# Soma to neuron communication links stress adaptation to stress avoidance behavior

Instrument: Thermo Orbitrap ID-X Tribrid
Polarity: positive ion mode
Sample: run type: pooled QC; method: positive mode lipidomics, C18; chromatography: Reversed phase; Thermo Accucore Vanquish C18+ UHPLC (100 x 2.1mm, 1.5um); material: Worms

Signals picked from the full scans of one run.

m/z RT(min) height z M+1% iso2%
774.6005 13.96 3.6e7 1 47 12
832.6537 13.96 1.9e6 1 50 12
786.6003 14.09 6.3e7 1 49 13
808.5824 14.09 3.1e6 1 48 11
844.6536 14.09 2.6e6 1 55 15
1449.0475 14.16 2.8e6 1 88 48
736.5429 14.19 6.7e6 1 50 25
685.4354 14.19 4.1e6 1 63 10
726.5429 14.19 3.4e6 1 40 -
680.4801 14.21 2.9e8 1 46 11
663.4539 14.21 2.6e8 1 46 12
1342.9267 14.21 9.3e7 1 91 43
750.5580 14.21 6.8e7 1 52 34
764.5738 14.21 4.2e7 1 54 14
708.5117 14.21 4.2e7 1 50 13
706.4957 14.21 4.0e7 1 47 -
1370.9579 14.21 3.0e7 1 95 47
1413.0048 14.21 1.7e7 1 111 57
768.5535 14.21 1.2e7 1 51 12
1427.0206 14.21 5.9e6 1 109 56
780.5689 14.21 3.4e6 1 51 -
1398.9896 14.21 2.7e6 1 105 48
734.5271 14.21 2.7e6 1 64 -
1383.9535 14.21 2.4e6 1 106 56
1368.9423 14.21 2.0e6 1 108 -
800.6160 14.24 1.5e7 - - -
775.6319 14.27 3.8e7 1 52 14
721.5066 14.29 1.1e7 1 47 11
718.5381 14.29 5.1e6 1 42 13
770.5696 14.32 1.8e6 1 47 -
801.6196 14.34 7.4e6 1 29 -
641.5715 14.37 2.7e7 1 43 11
686.6290 14.37 2.0e7 1 45 12
658.5980 14.37 7.8e6 1 44 10
775.6041 14.37 5.9e6 1 25 -
699.6243 14.37 4.7e6 1 45 12
663.5534 14.37 3.7e6 1 45 11
728.6762 14.37 2.7e6 1 52 11
1299.1624 14.37 2.6e6 1 85 41
684.6135 14.37 2.0e6 1 43 -
